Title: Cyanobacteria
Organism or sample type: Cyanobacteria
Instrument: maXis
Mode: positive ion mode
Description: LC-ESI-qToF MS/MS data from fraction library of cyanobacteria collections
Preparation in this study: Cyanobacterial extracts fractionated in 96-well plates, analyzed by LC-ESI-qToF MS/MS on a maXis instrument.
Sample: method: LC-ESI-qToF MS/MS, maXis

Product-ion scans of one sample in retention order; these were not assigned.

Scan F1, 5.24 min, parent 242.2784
171.1253	1000
107.9631	541
128.9531	531
238.0081	510
141.9658	469
192.1302	469
88.1082	449
201.1616	449
240.0729	449
140.1386	429
192.0475	429
147.1248	408
130.9657	388
162.9660	388
226.0247	378
226.2432	378
239.0932	378
123.0707	367
176.9383	367
207.0675	367

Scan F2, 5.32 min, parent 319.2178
301.2127	1000
242.2830	460
302.2134	185
271.9385	147
286.1644	140
198.9602	125
248.1989	123
201.1306	120
289.0707	120
289.6937	120
317.0777	120
128.0597	117
191.1742	117
278.1772	117
299.1810	117
221.2210	115
317.1061	115
317.2062	115
309.2200	113
240.1748	107
303.1358	107
302.2632	105
162.9712	103
215.0012	100
302.8864	100
317.1699	100
274.8807	97
226.1744	95

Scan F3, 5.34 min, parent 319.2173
301.2109	1000
242.2819	699
302.2090	354
317.1160	354
317.1718	327
160.1355	223
206.8817	223
161.0940	218
259.9335	210
269.1448	201
213.1174	196
145.0969	184
240.1874	184
243.2871	170
293.1461	170
250.9347	162
273.1414	162
120.9865	157
257.0918	157
317.1403	153
317.2106	109

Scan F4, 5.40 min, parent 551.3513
551.3582	1000
295.1557	835
263.1288	517
313.1650	286
281.1407	247
296.1614	222
269.1349	117
279.1902	113
314.1740	97
264.1345	95
282.1447	84
293.1969	82
225.1221	71
265.1425	69
256.1669	65
400.7265	60
133.0376	57
251.1313	57
282.1785	55
303.1428	54
519.5027	54
301.1638	53
455.2319	51
99.1069	50
137.0318	50
280.2005	49
357.2166	49
294.8043	47

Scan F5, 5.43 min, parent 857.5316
301.1746	1000
302.1754	251
579.3535	169
573.3340	149
335.1957	131
289.1339	114
299.1743	106
804.2794	106
601.3052	102
580.3630	100
311.1131	98
249.1155	92
351.2196	90
597.3049	88
601.3687	86
237.0758	84
303.2296	84
579.3992	84
255.1709	80
303.1776	80
855.3823	80
589.2187	78
309.1631	76
577.3361	76
645.2797	76
730.3608	76
148.0777	73
367.1407	73

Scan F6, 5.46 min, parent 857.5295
301.1731	1000
302.1735	165
302.2049	96
367.2097	96
343.1206	92
636.2970	87
779.2910	87
438.1544	83
687.3738	82
301.2817	80
449.1506	80
601.3644	80
295.1568	78
314.1681	78
440.2400	78
597.3444	78
807.4215	78
853.4305	76
381.2008	73
477.2480	73
479.2852	73
845.4173	73
585.3846	71
648.3580	71
483.1842	69
293.1326	68
309.1750	68
460.0482	68

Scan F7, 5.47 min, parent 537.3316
279.1923	1000
280.1950	268
248.1566	66
504.3632	59
151.1158	44
281.1884	43
199.0923	39
301.1775	39
473.2081	39
480.0781	38
62.9932	37
127.0392	37
281.1498	36
503.3723	34
534.3422	34
214.8730	33
247.1518	33
242.2863	33
253.1306	32
282.0516	30
288.1444	29
466.2243	29
250.1848	28
279.0911	28
534.2133	28
535.4062	28

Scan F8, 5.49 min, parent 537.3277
279.1890	1000
534.2157	491
280.1946	448
429.6710	380
384.1631	295
469.1508	295
482.0858	288
284.9703	282
341.0548	282
490.8480	282
520.5056	282
466.1595	276
199.0921	270
221.1292	270
292.0630	270
187.1093	264
301.1672	264
348.2081	258
385.0530	258
515.7892	258
210.9030	252
282.8106	245
474.3904	245
518.2512	245
213.0968	239
241.0856	239
245.1105	239
265.1317	239

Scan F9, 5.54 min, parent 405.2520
370.1412	1000
338.9161	949
134.8276	864
328.0668	848
369.0315	848
314.2072	814
323.2323	814
329.1492	814
300.8779	796
317.6813	780
279.1680	746
294.1833	746
252.9126	729
269.9963	729
170.9227	712
227.0408	712
161.9999	695
249.1348	695
341.2321	695
379.1830	695
107.9676	678
203.0551	661
311.0574	661
280.1233	644
359.0216	644
364.1005	644
403.1895	644
403.2392	644

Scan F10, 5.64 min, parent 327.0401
291.0703	1000
289.0721	898
253.0941	483
255.0941	367
327.0448	333
325.0487	258
293.0674	183
256.0991	165
290.0735	152
217.1198	136
254.0977	129
325.2027	108
292.0740	98
159.1247	81
233.0845	77
269.0595	73
208.0832	69
173.1469	63
221.1356	63
291.1527	62
129.9838	61
263.0712	61
133.0983	59
135.1166	59
190.9902	59
279.2544	59
242.1008	58
151.0719	57

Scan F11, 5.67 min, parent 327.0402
289.0735	1000
253.0972	776
291.0684	409
327.0442	216
325.0542	202
255.0915	146
285.2751	129
254.0966	116
233.0828	99
177.1241	97
195.0912	85
256.1003	82
256.9100	78
117.0112	76
177.0870	76
281.1467	76
269.9797	75
309.2170	73
179.0018	68
220.9372	68
260.9165	68
271.0592	68
286.3096	68
225.1104	67
287.2804	67
297.0611	67
238.0270	65
112.9605	64

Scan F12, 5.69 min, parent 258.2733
256.3003	1000
256.2611	930
217.1171	401
199.1517	357
98.9784	350
241.0708	350
217.0584	344
161.9721	338
236.9476	338
118.9419	325
190.1798	325
192.0095	325
133.0953	299
225.0570	293
183.0645	287
219.9269	287
149.1262	280
140.9177	268
249.0470	255
159.0220	248
204.9058	248
207.1828	248
256.0370	248
119.0852	242
169.9951	242
109.0977	236
219.1016	236
